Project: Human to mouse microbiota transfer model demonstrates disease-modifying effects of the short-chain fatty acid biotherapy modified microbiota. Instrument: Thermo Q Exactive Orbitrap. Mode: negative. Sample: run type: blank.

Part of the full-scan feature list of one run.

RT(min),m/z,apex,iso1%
16.55,140.9729,3.7e4,-
16.55,266.9139,3.5e4,-
16.57,294.8519,1.3e5,-
16.57,372.2218,1.0e5,-
16.57,514.7135,7.6e4,-
16.58,596.6648,1.5e5,-
16.58,220.1468,8.1e4,-
16.58,123.9805,8.1e4,-
16.58,155.9189,4.9e4,-
16.58,434.7358,4.4e4,-
16.58,608.6854,4.3e4,-
16.58,121.0407,3.8e4,-
16.60,217.9194,7.2e4,-
16.60,490.7513,6.7e4,-
16.60,818.5567,5.7e4,-
16.60,678.6369,4.9e4,-
16.60,172.9102,3.5e4,-
16.61,158.9373,1.3e5,-
16.61,598.7300,1.0e5,-
16.61,453.3345,1.0e5,-
16.61,490.2346,1.0e5,-
16.61,198.8978,9.7e4,-
16.61,337.8207,9.6e4,-
16.61,216.9069,8.1e4,-
16.61,722.6644,6.8e4,-
16.61,296.8500,5.0e4,-
16.61,158.9501,4.9e4,-
16.61,156.9195,4.6e4,-
16.61,362.7961,4.0e4,-
16.63,240.8571,1.4e5,-
16.63,256.8600,1.3e5,-
16.63,696.6188,1.1e5,-
16.63,115.9754,7.5e4,-
16.63,521.7547,7.1e4,-
16.63,295.2279,5.4e4,-
16.63,147.0296,4.8e4,-
16.63,736.5768,4.2e4,-
16.65,798.5737,6.9e4,-
16.65,820.6196,6.8e4,-
16.65,163.9507,5.4e4,-
16.65,491.2285,5.0e4,-
16.66,612.6390,1.1e5,-
16.66,736.6398,9.2e4,-
16.66,130.9751,8.6e4,-
16.66,236.8860,7.3e4,-
16.66,253.2171,5.2e4,-
16.66,489.7543,5.2e4,-
16.66,284.2677,4.3e4,-
16.68,416.7635,1.6e5,-
16.68,236.1052,1.3e5,-
16.68,500.7727,9.5e4,-
16.68,210.8819,8.1e4,-
16.68,576.6802,7.6e4,-
16.68,614.6373,7.1e4,-
16.68,548.7169,6.9e4,-
16.68,836.5904,6.0e4,-
16.68,88.0403,5.9e4,-
16.68,508.7308,5.6e4,-
16.68,386.0346,5.2e4,-
16.68,554.6759,4.1e4,-
16.68,297.2432,3.5e4,-
16.69,199.9086,1.6e5,-
16.69,256.8708,1.2e5,-
16.69,460.7495,9.3e4,-
16.69,238.8984,9.1e4,-
16.69,256.8959,8.4e4,-
16.69,139.9869,7.5e4,-
16.69,440.7711,6.9e4,-
16.69,679.5017,6.6e4,-
16.69,140.9731,4.5e4,-
16.69,137.1043,4.3e4,-
16.69,145.9788,3.9e4,-
16.71,139.9643,6.7e4,-
16.71,375.7764,5.7e4,-
16.71,204.9395,5.6e4,-
16.71,129.0193,5.0e4,-
16.71,236.9001,4.2e4,-
16.72,574.6826,1.4e5,-
16.72,134.9256,1.2e5,-
16.72,720.6657,9.3e4,-
16.72,299.8652,7.8e4,-
16.72,90.9357,7.7e4,-
16.72,399.8200,6.4e4,-
16.72,340.8140,6.3e4,-
16.72,486.7501,5.5e4,-
16.72,310.7940,3.8e4,-
16.72,460.8168,3.4e4,-
16.74,96.9889,1.4e5,-
16.74,514.6819,1.3e5,-
16.74,660.6624,8.7e4,-
16.74,547.7179,7.3e4,-
16.74,119.9610,6.7e4,-
16.74,154.0511,6.7e4,-
16.74,567.6952,6.5e4,-
16.74,270.8486,5.9e4,-
16.74,171.1391,5.8e4,-
16.74,378.7701,5.5e4,-
16.74,714.5916,5.5e4,-
16.74,266.0105,5.4e4,-
16.74,600.7295,5.1e4,-
16.75,133.0141,1.1e5,-
16.75,179.9294,9.0e4,-
16.75,284.8858,7.8e4,-
16.75,738.6400,7.0e4,-
16.75,136.9228,5.9e4,-
16.75,250.1444,3.4e4,-
16.77,174.9150,1.5e5,-
16.77,134.9699,1.4e5,-
16.77,422.7980,1.3e5,-
16.77,638.6830,1.0e5,-
16.77,362.8599,9.1e4,-
16.77,394.7753,8.2e4,-
16.77,774.5916,7.3e4,-
16.77,384.8421,7.3e4,-
16.77,174.9228,6.0e4,-
16.79,712.5936,8.6e4,-
16.79,539.7311,8.5e4,-
16.79,540.7286,7.8e4,-
16.79,378.7979,7.6e4,-
16.79,616.6758,7.2e4,-
16.79,119.0502,3.7e4,-
16.79,532.6844,3.5e4,-
16.80,476.7238,1.3e5,-
16.80,385.2340,1.1e5,-
16.80,240.8837,7.2e4,-
16.80,526.2108,7.0e4,-
16.80,220.8784,4.8e4,-
16.80,196.9325,4.3e4,-
16.80,156.0666,3.9e4,-
16.80,172.8813,3.4e4,-
16.82,194.9079,8.3e4,-
16.82,183.9347,5.1e4,-
16.82,437.7752,4.6e4,-
16.82,382.8196,4.1e4,-
16.82,579.7185,4.0e4,-
16.83,98.9490,1.4e5,-
16.83,674.6403,1.4e5,-
16.83,676.6375,8.2e4,-
16.83,560.7056,8.2e4,-
16.83,159.9654,7.4e4,-
16.83,150.9470,5.7e4,-
16.83,530.6883,5.2e4,-
16.83,617.6711,4.3e4,-
16.83,317.1469,3.9e4,-
16.83,509.7308,3.8e4,-
16.83,647.6768,3.4e4,-
16.85,116.9481,1.5e5,-
16.85,160.9749,1.4e5,-
16.85,716.4731,8.5e4,-
16.85,235.1213,6.9e4,-
16.85,552.6772,6.7e4,-
16.85,604.7371,5.8e4,-
16.85,233.1547,5.7e4,-
16.85,212.9061,5.2e4,-
16.85,375.7771,4.6e4,-
16.85,222.9234,4.4e4,-
16.85,116.9924,4.2e4,-
16.85,92.0655,4.1e4,-
16.85,166.0608,3.9e4,-
16.86,160.9715,1.6e5,-
16.86,221.1545,1.6e5,-
16.86,116.9427,1.5e5,-
16.86,160.9310,1.1e5,-
16.86,590.7081,6.5e4,-
16.86,508.7319,6.4e4,-
16.86,115.0037,4.7e4,-
16.86,359.8024,4.3e4,-
16.86,94.9908,4.1e4,-
16.86,95.9966,3.9e4,-
16.86,172.9102,3.7e4,-
16.88,182.9102,7.5e4,-
16.88,87.0451,5.0e4,-
16.88,736.5746,4.8e4,-
16.88,147.0299,4.1e4,-
16.88,399.8209,4.0e4,-
16.88,491.2296,3.8e4,-
16.89,135.0451,4.2e4,-
16.89,112.0404,3.8e4,-
16.91,760.6181,6.1e4,-
16.91,190.8826,5.6e4,-
16.93,622.7102,6.6e4,-
16.93,578.7205,5.6e4,-
16.93,250.1451,3.7e4,-
16.94,516.7148,6.3e4,-
16.94,597.6971,5.7e4,-
16.94,698.6856,5.7e4,-
16.94,582.7559,5.5e4,-
16.94,650.5967,5.0e4,-
16.94,92.9329,4.6e4,-
16.94,145.9789,4.5e4,-
16.94,174.9499,4.5e4,-
16.94,527.7078,4.0e4,-
16.94,98.0247,3.6e4,-
16.94,568.6514,3.6e4,-
16.96,183.9653,9.4e4,-
16.96,597.3860,5.5e4,-
16.96,708.6362,4.9e4,-
16.96,199.1340,4.7e4,-
16.96,128.0717,4.5e4,-
16.96,110.0248,3.6e4,-
16.97,117.9547,8.9e4,-
16.97,139.9865,5.7e4,-
16.97,172.8816,4.9e4,-
16.97,157.0508,3.5e4,-
16.97,202.9011,3.2e4,-
16.99,517.7177,6.8e4,-
16.99,722.6652,5.0e4,-
16.99,295.2280,4.8e4,-
16.99,437.7754,3.6e4,-
16.99,143.0713,3.3e4,-
17.00,718.6003,8.7e4,-
17.00,157.9403,7.7e4,-
17.00,514.7134,7.4e4,-
17.00,497.7423,7.1e4,-
17.00,516.3299,6.0e4,-
17.00,100.0403,4.3e4,-
17.00,200.9334,4.2e4,-
17.00,155.9189,3.4e4,-
17.00,297.2436,3.3e4,-
17.02,640.6846,7.9e4,-
17.02,220.1786,5.5e4,-
17.02,118.9419,3.6e4,-
17.02,418.7623,3.3e4,-
17.03,608.6879,4.8e4,-
17.03,135.0451,4.1e4,-
17.05,489.7536,6.1e4,-
17.05,478.7602,5.5e4,-
17.05,601.6973,5.0e4,-
17.05,550.7199,4.2e4,-
17.07,98.9490,9.1e4,-
17.07,530.6883,5.2e4,-
17.07,235.1703,4.3e4,-
17.07,125.0356,4.2e4,-
17.07,171.0663,3.5e4,-
17.08,194.9368,6.0e4,-
17.08,162.9407,4.3e4,-
17.08,856.5115,4.2e4,-
17.10,185.1056,6.9e4,-
17.10,490.7526,5.8e4,-
17.10,742.6450,5.0e4,-
17.10,834.5279,4.7e4,-
17.10,559.7067,4.5e4,-
17.10,447.7626,4.3e4,-
17.10,639.6879,4.3e4,-
17.11,698.6161,5.7e4,-
17.11,222.9240,4.6e4,-
17.11,139.9644,4.4e4,-
17.13,116.9430,1.4e5,-
17.13,198.8974,5.8e4,-
17.13,261.1374,5.5e4,-
17.13,205.1598,3.7e4,-
17.13,529.7402,3.5e4,-
17.14,137.1044,4.5e4,-
17.14,239.1403,3.5e4,-
17.16,508.7309,5.6e4,-
17.16,501.7398,3.6e4,-
17.16,554.6745,3.5e4,-
17.18,528.7409,5.8e4,-
17.18,197.0453,3.3e4,-
17.18,167.0350,3.3e4,-
17.19,198.8975,5.0e4,-
17.19,531.7422,3.9e4,-
17.19,154.9088,3.5e4,-
17.21,680.6426,8.5e4,-
17.21,618.6485,6.1e4,-
17.21,581.7224,3.5e4,-
17.22,741.4976,1.2e5,24
17.25,116.9760,1.4e5,-
17.25,160.9756,9.2e4,-
17.25,519.7178,4.2e4,-
17.25,780.5993,3.8e4,-
17.25,284.2679,3.6e4,-
17.25,95.9754,3.3e4,-
17.27,386.0342,3.6e4,-
17.27,295.2279,3.5e4,-
17.29,160.9241,4.6e4,-
17.29,820.6226,4.0e4,-
17.29,201.9454,3.7e4,-
17.29,570.7283,3.5e4,-
17.30,127.0401,3.7e4,-
17.30,764.6240,3.5e4,-
17.32,818.5523,3.4e4,-
17.33,160.9268,9.2e4,-
17.33,536.7007,3.3e4,-
17.35,592.6989,4.0e4,-
17.35,476.7506,3.7e4,-
17.35,802.5796,3.5e4,-
17.35,589.7080,3.4e4,-
17.37,101.9890,5.2e4,-
17.37,644.6884,3.5e4,-
17.37,551.7199,3.3e4,-
17.37,204.9396,3.2e4,-
17.38,116.9431,9.2e4,-
17.38,160.9231,6.1e4,-
17.38,544.7283,3.6e4,-
17.38,466.7615,3.5e4,-
17.40,576.7257,4.1e4,-
17.40,94.9739,3.9e4,-
17.40,287.0799,3.7e4,-
17.40,111.0200,3.4e4,-
17.41,702.6238,7.2e4,-
17.41,582.6861,5.1e4,-
17.41,682.6370,3.6e4,-
17.43,461.7549,5.0e4,-
17.43,614.6823,3.6e4,-
17.43,654.6956,3.5e4,-
17.44,523.7554,4.5e4,-
17.46,443.7742,3.8e4,-
17.48,566.7130,4.1e4,-
17.49,564.7125,1.0e5,-
17.49,664.6648,6.8e4,-
17.49,500.7368,6.5e4,-
17.49,450.7601,3.9e4,-
17.49,381.8033,3.3e4,-
17.51,338.8448,8.0e4,-
17.51,686.6501,5.8e4,-
17.51,522.7240,3.6e4,-
17.51,102.9897,3.4e4,-
17.51,138.9705,3.3e4,-
17.52,526.7587,5.2e4,-
17.54,464.7631,1.3e5,-
17.54,378.7980,5.6e4,-
17.54,626.7161,4.3e4,-
17.54,488.8079,4.0e4,-
17.54,453.7683,3.5e4,-
17.56,442.7735,1.6e5,-
17.56,482.7639,9.0e4,-
17.56,87.0451,4.0e4,-
17.56,94.9741,3.7e4,-
17.57,586.7011,4.6e4,-
17.57,423.7953,4.5e4,-
17.57,160.9744,3.3e4,-
17.59,542.7299,8.2e4,-
17.59,462.7691,4.9e4,-
17.59,262.8779,4.8e4,-
17.59,445.7806,4.6e4,-
17.59,714.6263,3.6e4,-
17.59,431.7801,3.4e4,-
17.60,670.6763,5.9e4,-
17.60,444.7725,4.9e4,-
17.60,492.7491,3.4e4,-
17.62,320.8342,8.8e4,-
17.62,473.7667,3.4e4,-
17.63,382.8180,1.6e5,-
17.63,484.7609,7.7e4,-
17.63,384.8145,4.9e4,-
17.63,328.8500,3.7e4,-
17.65,116.9681,5.7e4,-
17.65,495.7566,5.5e4,-
17.65,570.7266,4.6e4,-
17.65,116.9527,4.3e4,-
17.65,460.7735,4.2e4,-
17.65,94.9874,4.1e4,-
17.65,428.7977,3.8e4,-
17.65,312.8496,3.6e4,-
17.67,648.6881,6.4e4,-
17.67,272.8645,5.7e4,-
17.67,434.7860,4.9e4,-
17.67,537.7446,3.5e4,-
17.68,548.7382,1.1e5,-
17.68,362.8218,7.6e4,-
17.68,504.7519,4.4e4,-
17.68,454.7836,4.4e4,-
17.68,388.8527,4.3e4,-
17.68,393.8129,4.1e4,-
17.70,526.7482,8.8e4,-
17.70,373.8162,4.1e4,-
17.71,448.7894,1.2e5,-
17.71,415.8034,5.4e4,-
17.71,437.7936,3.9e4,-
17.73,533.2528,6.9e4,-
17.73,288.8970,5.0e4,-
17.73,119.0350,3.7e4,-
17.73,476.7747,3.3e4,-
17.75,418.8120,5.9e4,-
17.75,443.7863,4.6e4,-
17.75,576.7189,3.7e4,-
17.76,654.7020,5.4e4,-
17.76,571.7431,3.3e4,-
17.78,278.8804,1.3e5,-
17.78,466.7898,9.6e4,-
17.78,510.7781,6.3e4,-
17.78,487.7684,3.9e4,-
17.78,394.8071,3.3e4,-
17.79,590.7253,3.2e4,-
17.81,368.8390,5.6e4,-
17.81,682.6815,3.6e4,-
17.83,532.7639,1.2e5,-
17.83,632.7119,5.3e4,-
17.83,638.7289,4.6e4,-
17.83,560.7446,4.3e4,-
17.84,468.7857,8.0e4,-
17.84,365.8291,7.5e4,-
17.84,588.7274,3.9e4,-
17.84,375.8277,3.4e4,-
17.84,411.8256,3.4e4,-
17.84,266.9140,3.3e4,-
17.86,421.8202,3.8e4,-
17.86,429.8058,3.3e4,-
17.88,322.8714,7.9e4,-
